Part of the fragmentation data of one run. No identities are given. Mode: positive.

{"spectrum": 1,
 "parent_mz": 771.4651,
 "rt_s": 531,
 "mass_to_charge": [184.075, 185.077, 243.085, 275.165, 309.206, 335.260, 337.274, 493.243, 494.244, 495.246, 519.294, 520.294, 609.411, 771.466],
 "intensity": [100, 6, 7, 13, 6, 18, 6, 81, 21, 5, 103, 39, 7, 999]}

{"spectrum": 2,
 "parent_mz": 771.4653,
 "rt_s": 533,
 "mass_to_charge": [184.075, 185.077, 275.164, 309.208, 335.262, 493.239, 494.248, 519.295, 520.298, 771.465],
 "intensity": [246, 13, 15, 10, 14, 108, 34, 104, 28, 999]}

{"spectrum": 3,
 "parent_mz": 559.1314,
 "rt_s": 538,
 "mass_to_charge": [223.063, 224.065, 225.042, 225.062, 226.044, 227.038, 285.010, 287.006, 300.061, 301.060, 355.071, 356.069, 357.066, 358.070, 559.132],
 "intensity": [137, 50, 97, 101, 46, 125, 59, 83, 72, 172, 53, 50, 180, 67, 999]}

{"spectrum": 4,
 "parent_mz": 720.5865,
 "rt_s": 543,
 "mass_to_charge": [184.076, 282.284, 296.296, 297.301, 298.300, 310.312, 324.329, 545.424, 579.535, 580.542],
 "intensity": [268, 57, 999, 245, 44, 112, 55, 40, 223, 130]}

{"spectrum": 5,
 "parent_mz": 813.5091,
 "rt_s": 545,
 "mass_to_charge": [184.074, 185.079, 813.513],
 "intensity": [999, 55, 442]}

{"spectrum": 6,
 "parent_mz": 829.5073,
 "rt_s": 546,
 "mass_to_charge": [184.074, 519.293, 591.315, 687.624, 701.414, 702.427, 703.406, 704.405, 742.466, 743.433, 744.440, 745.442, 783.465, 784.470, 785.474, 811.495, 812.501, 813.507, 825.693, 826.701, 827.492, 829.506],
 "intensity": [492, 333, 80, 88, 81, 102, 488, 232, 82, 700, 307, 105, 999, 483, 147, 435, 244, 79, 97, 149, 154, 896]}

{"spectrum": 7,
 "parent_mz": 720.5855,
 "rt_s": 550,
 "mass_to_charge": [184.074, 282.281, 296.296, 297.299, 310.312, 579.536, 580.542],
 "intensity": [133, 69, 999, 189, 117, 193, 113]}

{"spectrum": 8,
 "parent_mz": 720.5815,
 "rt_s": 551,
 "mass_to_charge": [184.074, 282.283, 296.296, 297.298, 310.310, 579.537, 580.534],
 "intensity": [154, 76, 999, 203, 97, 254, 104]}

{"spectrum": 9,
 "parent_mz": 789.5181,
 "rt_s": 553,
 "mass_to_charge": [184.075, 185.077, 219.176, 275.201, 335.260, 336.263, 349.239, 603.539, 609.450, 610.456],
 "intensity": [999, 66, 111, 67, 167, 48, 60, 52, 129, 53]}

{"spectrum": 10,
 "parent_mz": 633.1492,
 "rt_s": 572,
 "mass_to_charge": [91.058, 223.064, 224.067, 225.048, 226.048, 227.041, 285.013, 286.011, 287.009, 299.062, 300.062, 301.062, 302.056, 355.070, 356.071, 357.069, 358.074, 359.033, 360.033, 361.028, 373.107, 633.150],
 "intensity": [48, 106, 44, 87, 57, 30, 80, 61, 63, 103, 70, 117, 30, 119, 122, 201, 79, 53, 61, 30, 31, 999]}

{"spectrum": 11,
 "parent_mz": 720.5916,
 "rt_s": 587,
 "mass_to_charge": [184.074, 282.282, 296.296, 297.299, 310.311, 579.535, 580.538],
 "intensity": [137, 123, 999, 194, 121, 196, 83]}

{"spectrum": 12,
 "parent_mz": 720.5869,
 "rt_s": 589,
 "mass_to_charge": [184.076, 282.279, 296.296, 297.299, 310.310, 579.533, 580.538],
 "intensity": [100, 108, 999, 216, 86, 120, 56]}

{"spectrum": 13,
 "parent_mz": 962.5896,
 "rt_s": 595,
 "mass_to_charge": [681.343, 682.353, 683.359, 684.370, 799.531, 799.674, 825.695, 960.587, 962.589],
 "intensity": [68, 30, 55, 11, 21, 15, 14, 10, 999]}

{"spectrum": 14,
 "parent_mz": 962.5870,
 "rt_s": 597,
 "mass_to_charge": [305.983, 681.341, 683.378, 799.674, 823.676, 825.691, 826.705, 959.571, 960.554, 962.588],
 "intensity": [105, 57, 56, 297, 67, 183, 76, 75, 47, 999]}

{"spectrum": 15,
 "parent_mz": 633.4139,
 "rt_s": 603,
 "mass_to_charge": [107.082, 149.133, 183.046, 195.140, 239.237, 313.276, 314.276, 495.404, 507.405, 508.410, 509.415],
 "intensity": [42, 86, 92, 80, 110, 50, 43, 41, 999, 375, 55]}

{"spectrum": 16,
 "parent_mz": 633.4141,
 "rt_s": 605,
 "mass_to_charge": [109.103, 149.134, 183.044, 195.142, 239.238, 269.174, 313.272, 314.276, 507.405, 508.409, 509.413],
 "intensity": [77, 127, 53, 57, 77, 77, 67, 52, 999, 295, 61]}

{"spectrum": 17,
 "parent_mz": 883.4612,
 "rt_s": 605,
 "mass_to_charge": [184.073, 261.223, 305.979, 323.195, 335.258, 605.237, 606.248, 607.243, 613.485, 654.507, 738.553, 739.549, 740.558, 825.692, 826.690, 883.460],
 "intensity": [100, 20, 46, 15, 38, 121, 24, 15, 14, 14, 13, 16, 12, 20, 24, 999]}

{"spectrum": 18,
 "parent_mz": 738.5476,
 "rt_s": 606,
 "mass_to_charge": [121.102, 135.120, 184.074, 304.265, 335.263, 447.284, 597.488, 598.493, 599.495, 738.549],
 "intensity": [28, 28, 234, 57, 39, 47, 691, 283, 92, 999]}

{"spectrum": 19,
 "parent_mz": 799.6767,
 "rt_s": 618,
 "mass_to_charge": [184.074, 185.079, 521.460, 797.517, 799.678],
 "intensity": [999, 67, 44, 107, 522]}

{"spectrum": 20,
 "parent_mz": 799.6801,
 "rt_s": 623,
 "mass_to_charge": [184.074, 185.078, 495.449, 517.428, 797.519, 799.678],
 "intensity": [999, 54, 53, 46, 62, 857]}

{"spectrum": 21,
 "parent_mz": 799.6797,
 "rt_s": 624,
 "mass_to_charge": [184.075, 185.079, 495.445, 549.489, 797.519, 799.678],
 "intensity": [999, 46, 46, 58, 90, 855]}

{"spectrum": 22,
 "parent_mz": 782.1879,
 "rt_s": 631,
 "mass_to_charge": [184.074, 185.077, 361.275, 782.187],
 "intensity": [999, 42, 40, 185]}

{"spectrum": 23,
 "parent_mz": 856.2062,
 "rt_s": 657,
 "mass_to_charge": [223.063, 224.066, 285.009, 286.015, 287.005, 299.063, 300.063, 355.072, 356.072, 357.072, 358.068, 359.030, 360.030, 361.028, 371.100, 373.101, 374.105, 431.090, 432.081, 521.451, 799.676, 856.204],
 "intensity": [143, 95, 126, 91, 112, 271, 106, 366, 256, 381, 131, 181, 111, 187, 92, 206, 82, 136, 85, 132, 95, 999]}

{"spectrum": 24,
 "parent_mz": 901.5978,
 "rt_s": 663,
 "mass_to_charge": [87.047, 175.136, 417.246, 475.292, 533.325, 649.412, 707.455, 765.502, 898.759, 899.124, 899.620, 899.755, 901.595],
 "intensity": [36, 30, 31, 50, 60, 40, 56, 39, 32, 31, 36, 31, 999]}

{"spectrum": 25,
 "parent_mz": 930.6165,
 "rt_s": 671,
 "mass_to_charge": [99.084, 475.288, 533.327, 591.375, 649.420, 707.452, 765.490, 823.543, 861.482, 862.483, 928.635, 930.618],
 "intensity": [41, 57, 32, 35, 45, 32, 82, 41, 40, 62, 31, 999]}

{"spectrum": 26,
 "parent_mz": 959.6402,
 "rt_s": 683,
 "mass_to_charge": [87.044, 200.125, 533.328, 591.374, 649.414, 707.448, 708.466, 765.494, 823.557, 957.669, 959.639],
 "intensity": [33, 31, 34, 34, 33, 30, 34, 26, 44, 32, 999]}

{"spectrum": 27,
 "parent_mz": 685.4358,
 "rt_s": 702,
 "mass_to_charge": [683.429, 685.438],
 "intensity": [43, 999]}

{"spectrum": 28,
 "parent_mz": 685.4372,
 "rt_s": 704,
 "mass_to_charge": [685.437],
 "intensity": [999]}

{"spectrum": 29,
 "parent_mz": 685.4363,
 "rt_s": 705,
 "mass_to_charge": [685.436],
 "intensity": [999]}

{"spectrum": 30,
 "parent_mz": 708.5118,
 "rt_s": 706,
 "mass_to_charge": [439.206, 495.267, 496.270, 497.277, 551.330, 552.332, 553.334, 607.392, 608.394, 609.400, 663.454, 664.458, 665.459],
 "intensity": [110, 695, 205, 42, 980, 345, 82, 999, 465, 105, 911, 454, 91]}

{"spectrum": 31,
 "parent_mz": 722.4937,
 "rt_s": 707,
 "mass_to_charge": [495.267, 496.270, 551.330, 552.332, 607.391, 608.396, 663.456, 685.436, 686.440],
 "intensity": [113, 42, 119, 53, 106, 44, 79, 999, 299]}

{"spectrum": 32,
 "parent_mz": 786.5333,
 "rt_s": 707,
 "mass_to_charge": [122.095, 123.093, 124.088, 125.083, 128.109, 184.075, 495.274, 551.331, 607.395, 608.395, 663.452, 664.459],
 "intensity": [51, 101, 999, 252, 89, 99, 70, 113, 165, 63, 106, 55]}

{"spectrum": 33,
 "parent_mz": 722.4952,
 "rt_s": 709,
 "mass_to_charge": [495.264, 496.279, 551.330, 552.331, 607.395, 608.396, 663.456, 685.436, 686.443],
 "intensity": [112, 48, 192, 55, 141, 74, 86, 999, 316]}

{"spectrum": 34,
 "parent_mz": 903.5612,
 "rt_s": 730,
 "mass_to_charge": [492.254, 505.226, 519.238, 520.248, 521.252, 547.277, 548.277, 563.219, 575.254, 593.287, 606.287, 607.289, 608.283, 623.244, 624.248, 635.287, 703.335, 885.550, 886.561, 887.570, 901.587, 903.563],
 "intensity": [157, 68, 133, 793, 251, 65, 95, 60, 71, 105, 561, 260, 65, 186, 58, 122, 59, 78, 186, 83, 95, 999]}

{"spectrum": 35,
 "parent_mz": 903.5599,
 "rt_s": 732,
 "mass_to_charge": [460.227, 461.232, 492.259, 505.226, 519.239, 520.249, 521.251, 547.267, 548.279, 549.283, 575.266, 593.278, 606.285, 607.290, 608.290, 635.287, 636.293, 885.554, 886.560, 887.563, 888.564, 903.564],
 "intensity": [129, 92, 103, 77, 168, 532, 268, 56, 114, 60, 89, 111, 519, 213, 60, 75, 53, 64, 144, 101, 45, 999]}

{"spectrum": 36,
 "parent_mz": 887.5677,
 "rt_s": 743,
 "mass_to_charge": [593.279, 827.563, 887.566],
 "intensity": [33, 39, 999]}

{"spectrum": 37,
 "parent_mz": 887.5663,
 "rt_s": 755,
 "mass_to_charge": [473.243, 487.252, 515.241, 516.251, 547.266, 575.263, 576.269, 577.265, 869.557, 870.573, 885.551, 887.566],
 "intensity": [47, 44, 319, 99, 66, 999, 417, 74, 102, 70, 379, 320]}

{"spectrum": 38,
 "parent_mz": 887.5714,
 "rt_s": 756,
 "mass_to_charge": [515.241, 516.248, 547.262, 575.264, 576.267, 577.279, 869.565, 870.562, 885.551, 887.561],
 "intensity": [198, 98, 59, 630, 298, 51, 80, 79, 999, 406]}

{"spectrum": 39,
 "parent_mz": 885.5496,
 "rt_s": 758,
 "mass_to_charge": [515.244, 575.269, 576.276, 825.539, 869.548, 885.549],
 "intensity": [30, 140, 56, 37, 29, 999]}

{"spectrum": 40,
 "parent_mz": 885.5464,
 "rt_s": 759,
 "mass_to_charge": [575.268, 576.258, 609.272, 885.552],
 "intensity": [29, 25, 49, 999]}

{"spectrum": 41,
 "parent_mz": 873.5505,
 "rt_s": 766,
 "mass_to_charge": [535.235, 536.240, 594.247, 595.254, 596.260, 597.272, 599.513, 870.615, 873.551],
 "intensity": [490, 201, 209, 976, 372, 75, 45, 69, 999]}

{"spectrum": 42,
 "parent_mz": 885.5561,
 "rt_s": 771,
 "mass_to_charge": [547.235, 548.235, 549.241, 575.266, 579.264, 606.247, 607.256, 608.258, 609.271, 857.566, 885.551],
 "intensity": [746, 267, 60, 63, 98, 278, 999, 458, 118, 50, 621]}

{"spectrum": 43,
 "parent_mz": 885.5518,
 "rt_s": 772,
 "mass_to_charge": [547.235, 548.237, 549.235, 579.261, 606.247, 607.255, 608.259, 609.259, 858.567, 885.551],
 "intensity": [686, 257, 46, 65, 261, 999, 376, 126, 50, 588]}

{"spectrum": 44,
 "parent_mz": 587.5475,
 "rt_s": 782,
 "mass_to_charge": [587.414, 587.549],
 "intensity": [14, 999]}

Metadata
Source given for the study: food metagenome
MS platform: maXis
Preparation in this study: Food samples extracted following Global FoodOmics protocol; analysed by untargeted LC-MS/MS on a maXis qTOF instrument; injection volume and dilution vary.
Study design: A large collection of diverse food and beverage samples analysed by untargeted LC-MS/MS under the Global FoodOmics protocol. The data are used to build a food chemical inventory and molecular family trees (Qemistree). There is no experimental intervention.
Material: red leaf lettuce
Project: GFOP - subsets - Qemistree
